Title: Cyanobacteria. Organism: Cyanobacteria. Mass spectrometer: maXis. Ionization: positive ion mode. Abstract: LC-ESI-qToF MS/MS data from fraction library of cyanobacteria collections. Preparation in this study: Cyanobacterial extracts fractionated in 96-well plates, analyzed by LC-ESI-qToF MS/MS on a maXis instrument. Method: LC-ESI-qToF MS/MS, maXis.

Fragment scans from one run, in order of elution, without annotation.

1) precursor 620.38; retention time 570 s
226.95  8.3, 288.94  5.8,
336.93  6.2, 421.37  6.3,
597.56  7.3, 613.53  6.2,
617.42  7.2, 617.93  8.2,
618.44  9.7, 620.41  100.0

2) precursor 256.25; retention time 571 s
113.10  8.4, 132.11  9.3,
143.09  8.6, 175.54  8.3,
191.14  9.5, 223.65  9.6,
231.06  8.8, 241.26  8.8,
247.72  9.8, 256.26  100.0

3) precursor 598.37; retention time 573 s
207.16  5.7, 226.95  7.1,
276.16  5.1, 430.90  8.3,
509.87  5.1, 559.99  5.4,
561.38  4.6, 595.92  7.5,
596.42  6.3, 598.40  100.0

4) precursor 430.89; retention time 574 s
132.04  10.0, 158.97  22.3,
210.51  11.5, 226.95  100.0,
227.95  15.8, 395.26  9.8,
428.37  10.4, 429.24  10.4,
429.27  15.4, 429.32  12.9

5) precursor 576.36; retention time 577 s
49.83  4.9, 236.14  7.5,
442.87  5.7, 521.86  4.9,
566.39  7.9, 573.40  8.2,
574.36  4.7, 574.40  13.8,
576.32  5.2, 576.38  100.0

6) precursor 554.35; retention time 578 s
166.09  5.7, 216.92  6.1,
244.66  5.7, 521.89  5.8,
532.92  5.1, 535.84  7.0,
543.88  7.8, 551.63  6.3,
552.59  7.0, 554.37  100.0

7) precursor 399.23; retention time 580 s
189.02  3.8, 242.67  1.6,
287.12  2.8, 301.14  28.1,
302.15  6.2, 335.28  1.4,
397.30  1.6, 397.33  2.8,
399.25  100.0, 399.31  1.9

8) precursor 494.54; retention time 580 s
54.28  9.3, 158.96  9.6,
210.94  10.9, 226.95  11.6,
270.32  8.2, 293.46  8.7,
399.25  11.9, 491.54  10.4,
492.55  10.1, 494.56  100.0

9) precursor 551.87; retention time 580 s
174.02  50.9, 210.12  51.9,
276.66  50.0, 340.37  45.4,
417.72  44.4, 534.56  44.4,
542.42  56.5, 549.32  50.0,
551.63  100.0, 551.90  81.5

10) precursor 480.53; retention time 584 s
117.96  8.9, 174.94  6.9,
217.93  6.4, 367.70  6.6,
379.27  6.6, 476.97  6.6,
478.28  10.8, 478.45  9.6,
480.14  10.3, 480.55  100.0

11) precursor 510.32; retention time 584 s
197.22  7.5, 362.92  9.8,
453.79  10.5, 499.36  11.9,
499.85  19.8, 500.34  7.7,
507.30  8.4, 508.58  43.2,
510.34  100.0, 510.55  9.8

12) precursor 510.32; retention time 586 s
195.10  3.4, 306.90  6.3,
373.21  4.1, 447.74  3.4,
499.35  4.1, 499.86  4.1,
507.35  5.2, 508.58  21.9,
510.35  100.0, 510.57  3.6

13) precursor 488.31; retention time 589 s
175.36  8.6, 208.10  7.3,
210.11  8.3, 342.18  8.8,
452.80  7.3, 485.34  13.6,
486.50  11.3, 488.33  100.0,
488.40  8.1, 488.62  7.3

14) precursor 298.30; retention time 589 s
123.48  9.0, 158.96  5.5,
160.55  6.2, 161.01  5.7,
172.11  6.5, 184.89  11.6,
203.24  7.3, 217.88  5.9,
281.24  7.5, 298.31  100.0

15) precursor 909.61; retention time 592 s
226.95  39.0, 227.93  9.5,
430.92  16.3, 517.45  10.0,
522.60  22.5, 523.60  9.5,
566.89  16.9, 770.85  19.9,
906.60  11.0, 909.65  100.0

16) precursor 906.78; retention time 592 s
158.97  37.2, 226.95  100.0,
283.27  43.4, 294.94  39.5,
362.93  43.4, 489.77  41.1,
566.88  65.9, 607.32  36.4,
634.88  72.9, 702.86  45.0

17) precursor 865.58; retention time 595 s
158.97  8.9, 226.95  14.9,
320.86  6.7, 413.26  10.0,
430.91  13.4, 480.33  7.8,
660.80  10.2, 668.00  7.1,
817.75  7.4, 865.62  100.0

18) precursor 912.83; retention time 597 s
158.96  4.1, 226.94  5.4,
227.96  3.7, 411.54  3.4,
430.92  5.7, 522.60  100.0,
523.60  29.2, 524.60  11.4,
551.27  6.7, 909.64  6.5

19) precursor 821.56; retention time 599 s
158.96  18.2, 226.95  34.2,
262.07  9.5, 429.24  35.4,
430.25  31.1, 431.24  11.5,
467.53  8.9, 522.59  10.9,
818.79  8.9, 821.59  100.0

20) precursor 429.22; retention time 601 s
151.07  6.8, 158.96  13.6,
183.97  6.1, 205.49  5.6,
226.95  100.0, 311.29  7.8,
312.83  6.8, 413.26  6.0,
427.30  15.7, 429.24  29.0

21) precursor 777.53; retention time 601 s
227.96  10.4, 267.88  10.4,
325.18  10.0, 386.23  12.9,
390.26  10.4, 392.27  10.2,
393.30  18.2, 413.26  58.3,
774.88  11.2, 777.57  100.0

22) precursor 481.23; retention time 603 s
172.12  6.3, 189.02  5.1,
189.04  5.8, 223.76  5.9,
301.13  6.0, 309.34  4.9,
413.27  100.0, 414.27  49.6,
415.28  5.9, 481.55  17.4

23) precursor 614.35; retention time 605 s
149.02  28.7, 226.95  42.6,
263.06  26.4, 301.00  23.0,
316.12  25.8, 344.99  34.3,
428.26  21.1, 428.75  19.9,
457.12  26.8, 614.38  100.0

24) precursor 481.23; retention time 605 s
116.05  1.7, 171.01  2.4,
172.12  1.9, 301.14  2.2,
413.27  100.0, 413.46  1.7,
414.27  31.1, 415.27  5.5,
416.28  2.1, 481.55  7.8

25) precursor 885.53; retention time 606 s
226.95  23.4, 413.27  54.0,
430.91  16.8, 494.57  44.3,
495.30  100.0, 495.57  29.9,
496.31  32.7, 496.57  11.9,
498.90  21.4, 549.26  11.5

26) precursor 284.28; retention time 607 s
154.96  1.4, 196.97  4.6,
198.97  2.4, 206.97  3.1,
208.97  1.7, 215.98  1.4,
219.99  11.3, 221.99  2.9,
238.00  2.7, 284.30  100.0

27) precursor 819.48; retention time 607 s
226.95  4.8, 362.93  6.4,
413.27  8.9, 414.27  5.0,
427.28  5.6, 429.24  100.0,
430.24  35.7, 430.92  5.7,
431.24  13.9, 432.24  2.4

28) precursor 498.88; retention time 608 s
158.96  31.0, 226.95  100.0,
362.93  21.4, 413.26  27.5,
428.73  11.6, 430.92  21.4,
495.54  19.4, 495.57  22.4,
496.30  14.3, 497.32  15.7

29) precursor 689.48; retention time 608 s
184.89  12.6, 216.94  5.9,
226.95  10.6, 243.07  6.4,
252.87  8.1, 294.87  5.8,
301.73  6.4, 430.92  6.1,
687.42  5.7, 689.52  100.0

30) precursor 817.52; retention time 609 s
226.95  5.3, 301.14  3.9,
413.27  26.0, 414.27  5.5,
427.28  22.0, 428.28  4.4,
429.24  100.0, 430.24  28.0,
430.91  5.2, 431.24  8.1

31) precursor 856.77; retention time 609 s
78.85  5.4, 243.94  5.5,
352.81  4.9, 362.93  7.9,
413.27  12.2, 465.23  5.0,
466.53  100.0, 467.54  34.6,
468.54  10.7, 514.87  5.7

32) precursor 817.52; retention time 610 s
362.93  1.5, 413.27  25.8,
414.27  7.8, 427.28  18.6,
428.29  4.9, 429.24  100.0,
430.24  18.9, 430.91  3.0,
431.24  6.0, 432.24  1.3

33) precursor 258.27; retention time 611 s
73.29  12.9, 87.52  11.8,
144.00  12.9, 164.00  10.0,
178.99  9.8, 188.98  12.4,
196.15  10.0, 221.15  10.0,
240.74  12.4, 258.28  100.0

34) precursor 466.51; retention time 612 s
180.22  2.5, 243.29  2.7,
331.23  2.8, 359.23  3.4,
427.28  5.5, 428.28  2.5,
463.30  2.8, 466.32  11.4,
466.54  100.0, 466.82  2.7

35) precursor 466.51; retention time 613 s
158.51  5.8, 243.28  5.5,
401.87  5.5, 427.29  13.9,
428.29  5.9, 461.46  7.1,
461.80  5.1, 466.32  15.6,
466.53  100.0, 466.82  5.2

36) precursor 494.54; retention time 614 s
136.11  9.8, 220.94  13.9,
226.95  10.0, 288.93  14.6,
362.93  12.2, 413.27  36.7,
413.31  11.7, 414.27  16.9,
428.29  11.9, 494.57  100.0

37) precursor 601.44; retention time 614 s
113.77  8.0, 226.95  13.7,
362.93  9.8, 567.29  7.6,
569.07  8.3, 598.40  12.7,
598.63  7.9, 598.89  11.1,
599.87  7.9, 601.47  100.0

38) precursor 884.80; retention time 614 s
226.96  11.0, 413.26  28.7,
414.27  12.9, 494.56  100.0,
495.30  19.1, 495.56  23.3,
496.58  16.7, 550.27  14.2,
609.27  28.1, 610.27  15.1

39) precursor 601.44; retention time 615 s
213.15  7.3, 215.13  7.0,
226.95  10.2, 362.93  11.3,
386.34  6.4, 422.91  6.5,
484.74  6.2, 598.41  9.9,
599.37  6.7, 601.46  100.0

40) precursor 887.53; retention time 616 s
226.95  24.9, 413.27  28.1,
494.56  100.0, 495.57  83.7,
497.31  18.7, 591.26  23.3,
609.27  79.9, 610.28  27.3,
611.27  18.3, 887.57  36.5

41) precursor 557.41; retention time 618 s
168.14  6.5, 226.61  8.1,
226.96  7.7, 340.36  12.3,
341.36  6.8, 413.27  8.2,
414.28  6.4, 554.38  12.1,
555.58  14.1, 557.43  100.0

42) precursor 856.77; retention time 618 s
140.06  5.0, 149.02  5.3,
226.95  6.9, 298.87  4.7,
413.27  5.0, 466.53  100.0,
466.60  5.0, 467.54  21.6,
468.54  14.1, 809.53  4.6

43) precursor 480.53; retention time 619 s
189.02  4.3, 301.14  4.3,
302.15  4.4, 364.88  4.1,
394.26  4.9, 413.26  100.0,
413.35  4.6, 414.27  24.0,
478.53  7.6, 480.55  77.0

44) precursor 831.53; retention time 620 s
301.14  14.0, 413.27  100.0,
414.27  26.6, 427.28  44.5,
428.29  23.6, 429.24  29.1,
440.28  11.2, 441.30  78.9,
442.30  12.9, 443.25  18.1

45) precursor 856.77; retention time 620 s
158.97  7.9, 200.44  7.4,
226.95  15.2, 242.28  7.3,
242.93  7.3, 413.27  14.2,
466.53  100.0, 467.54  36.3,
468.54  15.2, 854.61  7.4

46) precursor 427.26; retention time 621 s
158.97  12.8, 226.95  32.6,
238.93  8.4, 287.87  8.1,
424.49  10.3, 425.29  12.1,
425.48  7.9, 425.52  9.5,
427.17  9.0, 427.28  100.0

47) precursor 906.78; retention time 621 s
192.84  9.7, 226.95  26.6,
294.93  10.1, 362.93  13.2,
413.27  15.6, 498.91  12.0,
522.60  100.0, 770.85  11.2,
771.85  14.2, 838.81  9.7

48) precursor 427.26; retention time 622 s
55.93  8.0, 67.69  7.7,
158.96  21.9, 161.00  8.1,
226.95  44.8, 362.96  7.5,
424.49  17.1, 425.21  7.5,
425.50  7.5, 427.28  100.0

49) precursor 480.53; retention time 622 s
67.83  6.6, 189.02  7.2,
226.95  6.5, 254.29  7.9,
330.61  8.1, 413.27  73.7,
414.27  18.1, 441.29  12.8,
478.24  7.2, 480.55  100.0

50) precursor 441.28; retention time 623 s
198.97  7.3, 262.91  5.3,
371.16  10.8, 406.21  6.7,
406.73  5.5, 438.27  7.2,
439.16  6.5, 439.28  10.1,
439.34  7.1, 441.30  100.0

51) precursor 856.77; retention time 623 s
226.96  31.4, 427.30  12.6,
430.94  11.7, 441.30  50.1,
442.31  16.9, 466.53  100.0,
467.54  37.3, 469.54  11.1,
498.90  15.3, 722.10  11.1

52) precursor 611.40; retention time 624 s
158.96  6.4, 185.14  3.2,
226.95  3.5, 413.26  3.5,
608.95  5.0, 609.41  3.9,
609.44  5.2, 611.33  2.8,
611.42  100.0, 611.76  3.1

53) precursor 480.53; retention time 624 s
362.93  4.2, 413.26  26.6,
414.27  6.5, 440.30  6.5,
441.30  27.2, 442.30  11.8,
447.99  4.2, 478.32  4.6,
480.55  100.0, 480.80  4.3

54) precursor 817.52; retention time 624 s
189.02  9.3, 226.95  9.5,
362.93  10.7, 413.27  100.0,
414.27  32.8, 424.49  11.4,
427.28  70.1, 428.29  12.2,
429.24  27.4, 430.24  10.9

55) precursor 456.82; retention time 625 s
217.95  6.4, 252.88  6.1,
320.86  6.2, 372.18  6.9,
386.19  6.9, 413.27  100.0,
414.27  49.6, 415.27  6.5,
454.78  6.8, 455.17  6.0

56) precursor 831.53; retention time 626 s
301.14  10.8, 315.15  5.9,
413.27  100.0, 414.27  25.8,
415.27  9.1, 427.28  7.3,
441.30  94.6, 441.36  4.5,
442.30  23.1, 443.30  10.8

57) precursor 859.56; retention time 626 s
226.95  3.2, 315.15  3.0,
321.88  2.4, 439.29  4.5,
441.30  100.0, 442.30  30.7,
443.31  7.4, 445.37  2.7,
466.54  11.9, 467.54  3.7

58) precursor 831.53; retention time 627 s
226.95  5.1, 301.14  10.4,
315.15  5.3, 413.27  100.0,
414.27  31.9, 415.27  7.7,
427.27  5.1, 441.30  90.9,
442.30  27.3, 443.30  10.5

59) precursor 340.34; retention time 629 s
139.06  5.1, 155.98  6.0,
168.07  7.8, 201.05  6.0,
209.19  5.2, 246.47  6.1,
322.33  5.2, 338.34  6.4,
340.18  6.4, 340.36  100.0

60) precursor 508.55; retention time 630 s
226.96  14.1, 240.27  9.6,
256.26  13.6, 301.22  9.6,
441.30  100.0, 442.30  27.4,
443.30  15.0, 449.81  9.8,
506.40  9.6, 508.58  62.2

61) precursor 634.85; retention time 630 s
158.96  18.9, 226.95  39.3,
294.94  10.9, 362.93  100.0,
430.92  58.4, 431.92  9.1,
441.30  7.8, 498.82  7.3,
498.90  17.2, 570.97  6.9

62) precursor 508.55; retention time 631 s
306.90  11.9, 371.16  9.9,
413.26  12.2, 439.15  11.3,
440.47  9.0, 441.30  100.0,
442.30  19.5, 443.32  14.1,
508.36  9.8, 508.58  44.4

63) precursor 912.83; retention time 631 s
158.96  13.8, 226.95  34.4,
362.93  20.4, 430.92  13.8,
494.56  100.0, 495.57  29.7,
522.60  43.5, 523.60  21.0,
551.27  28.1, 552.27  13.2

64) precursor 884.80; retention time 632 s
226.95  18.1, 466.54  100.0,
467.54  41.7, 531.24  18.1,
549.25  25.6, 591.26  27.5,
592.26  15.9, 608.26  19.1,
609.27  73.9, 610.28  16.4

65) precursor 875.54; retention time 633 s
158.97  7.7, 226.95  18.1,
421.33  7.4, 430.91  8.7,
441.31  9.1, 456.84  11.2,
457.27  100.0, 458.27  20.7,
459.27  8.1, 482.52  7.5

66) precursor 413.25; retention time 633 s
71.19  6.2, 158.97  6.4,
170.39  5.6, 252.87  6.2,
301.14  11.1, 347.32  5.8,
380.26  6.5, 410.47  5.8,
411.30  5.7, 413.27  100.0

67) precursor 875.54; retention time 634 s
226.95  20.7, 294.94  10.8,
346.79  7.8, 430.93  7.3,
441.31  7.9, 453.29  6.9,
457.27  100.0, 458.27  35.4,
459.28  8.7, 498.90  7.4

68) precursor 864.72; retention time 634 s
158.96  3.2, 226.95  5.6,
315.16  3.3, 316.16  3.5,
441.17  3.3, 441.30  74.8,
442.30  100.0, 443.30  50.3,
444.31  7.4, 445.30  3.8

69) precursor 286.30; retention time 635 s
180.60  4.2, 220.00  4.4,
221.12  4.7, 228.95  4.2,
230.88  4.8, 240.53  5.7,
244.45  4.6, 261.89  4.6,
284.30  49.9, 286.31  100.0

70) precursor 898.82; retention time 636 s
158.96  13.1, 226.95  31.8,
362.93  14.4, 375.67  11.8,
441.30  13.7, 480.55  100.0,
481.55  22.9, 482.55  14.4,
482.60  12.4, 558.96  14.6

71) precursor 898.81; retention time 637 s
158.96  12.3, 216.92  14.3,
226.95  13.9, 430.91  14.8,
441.30  14.8, 442.31  11.2,
480.55  100.0, 481.55  16.8,
482.55  28.4, 895.61  13.6

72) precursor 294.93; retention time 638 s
56.00  10.8, 90.98  13.8,
158.96  100.0, 160.13  31.7,
161.75  11.2, 184.89  15.5,
226.95  89.9, 227.95  17.0,
293.24  20.9, 295.30  10.3

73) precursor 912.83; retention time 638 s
158.96  10.2, 226.95  12.2,
494.40  9.8, 494.56  100.0,
495.57  42.7, 522.60  20.8,
523.60  10.8, 551.26  24.4,
552.27  27.5, 581.21  11.9

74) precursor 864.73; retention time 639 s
129.99  2.8, 226.95  3.5,
315.16  2.6, 316.17  3.3,
320.86  3.3, 388.85  3.3,
441.30  63.7, 442.30  100.0,
443.30  40.4, 444.31  4.7

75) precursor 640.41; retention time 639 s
135.05  5.6, 214.16  6.7,
226.95  16.5, 228.96  5.9,
365.11  5.3, 611.42  5.7,
637.96  6.4, 638.61  7.8,
640.44  100.0, 640.59  13.1

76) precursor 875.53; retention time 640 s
226.95  18.0, 294.94  13.3,
441.29  62.4, 442.30  27.5,
453.30  24.9, 455.31  59.6,
456.31  20.4, 457.27  100.0,
458.27  40.0, 459.27  19.8

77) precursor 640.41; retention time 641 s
226.95  3.7, 283.26  4.6,
362.93  4.1, 371.16  4.4,
441.29  5.3, 557.35  3.8,
572.50  4.4, 598.30  3.7,
640.44  100.0, 640.60  5.7

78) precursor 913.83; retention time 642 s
158.96  9.7, 226.95  14.9,
362.93  13.4, 494.56  100.0,
495.57  31.2, 496.57  7.8,
522.60  16.1, 551.27  23.6,
552.27  17.5, 911.59  10.1

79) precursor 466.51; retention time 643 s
99.72  6.5, 149.02  8.5,
161.02  5.8, 214.26  5.8,
241.27  5.5, 242.28  6.8,
275.17  5.7, 466.32  11.8,
466.53  100.0, 466.83  6.3

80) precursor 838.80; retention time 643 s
138.08  10.0, 226.95  100.0,
362.92  28.7, 430.91  22.6,
441.29  18.0, 442.30  12.5,
566.89  27.4, 634.88  17.2,
702.86  22.0, 703.85  12.8

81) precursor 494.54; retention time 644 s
158.96  1.8, 226.95  25.9,
362.93  3.8, 441.29  1.5,
441.32  1.4, 442.30  2.5,
453.79  2.0, 455.31  4.6,
492.55  4.0, 494.56  100.0

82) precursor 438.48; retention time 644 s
158.96  1.6, 180.55  1.5,
242.28  1.8, 255.36  1.8,
257.96  1.6, 315.15  3.5,
346.82  1.6, 371.16  6.8,
372.16  1.9, 438.50  100.0

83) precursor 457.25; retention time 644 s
121.10  9.7, 156.01  10.5,
156.99  9.7, 175.02  11.4,
184.89  29.4, 200.95  9.9,
327.93  9.9, 455.31  100.0,
457.27  27.7, 457.32  29.0

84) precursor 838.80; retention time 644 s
158.96  20.0, 226.95  100.0,
294.94  11.4, 362.93  15.2,
430.91  20.0, 441.29  12.6,
566.88  20.7, 634.87  18.8,
702.86  20.4, 770.83  11.4

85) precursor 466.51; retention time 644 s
127.15  5.6, 128.15  6.5,
216.92  5.1, 221.14  6.5,
297.30  6.2, 352.80  9.6,
367.36  5.5, 424.34  5.3,
466.32  11.4, 466.53  100.0

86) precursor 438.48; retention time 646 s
127.15  2.5, 148.07  2.4,
214.25  2.6, 242.29  4.5,
296.24  2.8, 371.16  5.8,
378.08  2.4, 393.73  2.8,
438.50  100.0, 438.77  4.2

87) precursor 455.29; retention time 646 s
184.88  4.8, 189.49  5.5,
320.87  5.8, 323.03  5.1,
342.97  4.8, 385.17  6.8,
413.26  11.6, 414.61  5.4,
453.30  15.7, 455.31  100.0

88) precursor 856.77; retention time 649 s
226.95  6.2, 243.94  2.3,
315.16  2.4, 438.50  12.7,
439.50  2.9, 441.30  100.0,
442.30  28.4, 442.36  2.4,
443.30  5.2, 770.85  2.1

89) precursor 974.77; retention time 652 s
92.00  12.4, 226.95  100.0,
362.92  44.5, 430.91  20.6,
498.91  11.7, 566.90  20.6,
702.87  37.8, 710.80  11.7,
838.84  22.4, 865.34  11.9

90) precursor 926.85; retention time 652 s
136.52  6.2, 158.96  8.4,
226.95  13.6, 320.86  7.8,
362.93  14.5, 430.91  7.1,
441.30  6.4, 494.56  100.0,
495.57  29.6, 496.57  9.0

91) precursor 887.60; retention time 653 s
455.31  100.0, 456.32  27.2,
457.32  8.8, 548.24  2.8,
549.25  4.5, 591.27  3.1,
608.27  5.6, 609.27  10.6,
610.27  5.7, 887.57  16.1

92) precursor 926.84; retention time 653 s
158.97  5.7, 226.95  15.3,
286.90  3.9, 430.91  4.3,
494.57  100.0, 495.57  32.4,
496.57  6.8, 508.59  4.1,
728.79  4.8, 787.85  4.4

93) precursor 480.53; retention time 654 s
228.27  2.2, 242.29  2.5,
242.91  2.3, 275.17  3.9,
301.15  3.7, 413.27  2.9,
433.33  3.5, 441.30  27.0,
442.30  4.9, 480.55  100.0

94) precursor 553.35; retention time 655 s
122.10  8.8, 158.97  7.9,
340.36  18.9, 441.30  13.2,
455.31  100.0, 456.32  50.2,
492.55  7.9, 550.62  20.4,
551.35  10.2, 553.38  16.0

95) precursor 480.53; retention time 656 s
142.16  5.1, 150.06  4.2,
221.26  5.2, 285.82  5.1,
433.33  7.3, 435.86  4.4,
438.11  4.7, 441.30  31.1,
442.29  13.0, 480.55  100.0

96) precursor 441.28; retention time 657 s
158.96  3.7, 257.16  3.6,
371.16  6.8, 423.03  3.4,
438.50  100.0, 438.76  3.2,
439.14  3.9, 439.38  3.8,
439.51  70.6, 441.30  76.3

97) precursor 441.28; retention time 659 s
226.95  2.2, 242.92  2.4,
306.90  2.9, 371.16  6.5,
438.46  2.1, 438.50  100.0,
439.15  2.4, 439.50  66.5,
441.30  97.0, 441.51  2.2

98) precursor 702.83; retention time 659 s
158.96  31.7, 226.95  100.0,
362.93  26.6, 430.91  98.5,
498.90  56.5, 566.89  40.0,
634.88  19.7, 669.46  12.4,
669.96  16.1, 670.47  15.6

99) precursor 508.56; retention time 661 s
135.06  11.5, 219.15  10.1,
252.88  15.4, 371.16  12.6,
379.00  9.9, 439.15  9.9,
487.16  16.5, 505.33  16.1,
506.53  11.0, 508.57  100.0

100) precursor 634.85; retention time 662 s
158.96  24.9, 226.95  91.6,
227.95  11.2, 294.94  7.2,
362.93  95.5, 430.91  100.0,
498.90  14.7, 566.89  8.1,
632.44  8.9, 634.89  9.0

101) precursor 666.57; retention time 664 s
158.96  66.7, 181.21  28.4,
226.95  100.0, 283.26  44.8,
309.28  42.0, 362.92  59.7,
430.91  40.7, 465.21  32.9,
498.89  33.7, 664.45  39.9

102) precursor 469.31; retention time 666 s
265.96  6.5, 344.70  8.5,
385.18  7.2, 466.31  6.2,
466.53  42.8, 466.82  7.6,
467.32  8.4, 467.54  27.8,
469.33  100.0, 469.39  7.0

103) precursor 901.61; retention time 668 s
158.96  14.2, 226.95  42.4,
362.92  12.7, 430.92  19.2,
455.31  100.0, 456.32  31.9,
469.33  57.7, 470.33  21.7,
634.88  15.3, 702.87  26.0

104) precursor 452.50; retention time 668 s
162.98  19.9, 226.95  23.1,
315.16  13.1, 318.99  17.3,
330.17  13.5, 368.66  19.9,
385.17  17.0, 413.27  19.2,
452.52  100.0, 452.59  14.4

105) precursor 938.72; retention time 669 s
226.83  13.2, 226.95  28.7,
362.92  22.1, 430.92  16.5,
455.32  12.8, 494.57  100.0,
495.57  43.2, 498.91  18.4,
522.60  13.6, 634.87  14.3

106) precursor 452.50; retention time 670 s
222.91  19.7, 228.27  22.5,
282.31  18.7, 413.28  17.6,
450.74  17.6, 450.99  15.5,
452.29  19.4, 452.48  34.5,
452.52  100.0, 452.81  28.2

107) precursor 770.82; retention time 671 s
158.97  37.9, 160.97  16.6,
226.95  100.0, 362.93  16.9,
430.92  27.0, 498.90  21.2,
566.89  15.1, 634.88  31.1,
702.87  11.9, 766.50  11.6

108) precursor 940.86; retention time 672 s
84.04  6.2, 158.96  9.7,
226.95  35.3, 362.93  12.1,
494.56  100.0, 495.57  33.8,
496.57  8.2, 522.60  9.3,
566.88  12.1, 702.88  6.0

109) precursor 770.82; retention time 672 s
158.96  17.4, 226.95  100.0,
362.93  29.6, 430.91  22.0,
498.90  33.8, 566.81  12.6,
566.89  26.8, 634.87  14.3,
770.66  17.4, 770.84  12.4

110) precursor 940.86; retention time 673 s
158.96  10.6, 226.95  26.3,
227.95  8.8, 362.93  17.0,
363.94  8.6, 494.56  100.0,
495.57  71.8, 496.57  14.4,
634.87  11.8, 770.84  11.0

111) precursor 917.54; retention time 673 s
226.95  49.6, 430.92  15.6,
469.33  100.0, 470.33  32.3,
481.54  16.9, 551.26  30.0,
552.56  13.2, 553.26  16.7,
639.27  14.6, 917.57  37.6

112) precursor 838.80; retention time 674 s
226.95  100.0, 254.02  12.6,
362.92  37.6, 430.91  44.2,
498.90  24.6, 566.89  16.9,
702.86  77.1, 703.86  12.6,
770.85  14.7, 838.83  32.9

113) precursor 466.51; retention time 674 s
133.98  11.0, 226.95  11.8,
246.97  15.0, 254.29  12.3,
307.15  13.4, 347.14  12.3,
383.19  12.1, 463.36  11.3,
466.53  100.0, 466.82  23.9

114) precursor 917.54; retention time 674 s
226.95  26.1, 362.93  25.0,
430.91  12.9, 469.33  100.0,
470.33  44.6, 471.33  14.9,
494.56  13.2, 551.26  20.4,
552.27  16.7, 917.58  37.7

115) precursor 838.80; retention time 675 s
158.97  24.0, 226.95  100.0,
227.96  11.3, 291.20  13.5,
362.93  22.9, 430.91  32.8,
566.89  44.7, 634.88  16.6,
702.87  31.8, 770.85  16.6

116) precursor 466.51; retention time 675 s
227.95  14.2, 322.32  15.6,
329.17  13.6, 330.18  14.8,
338.38  14.5, 349.95  16.8,
466.32  17.9, 466.39  13.9,
466.49  19.6, 466.53  100.0

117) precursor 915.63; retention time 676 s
158.96  15.2, 226.95  37.6,
329.17  12.4, 469.33  100.0,
470.34  24.4, 494.57  13.1,
495.58  17.8, 523.60  13.5,
551.26  31.8, 552.27  18.1

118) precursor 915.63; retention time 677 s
158.97  11.2, 226.95  28.7,
362.93  10.9, 466.53  12.5,
469.33  100.0, 470.34  30.3,
522.60  19.4, 551.27  36.0,
552.26  15.0, 831.58  12.5
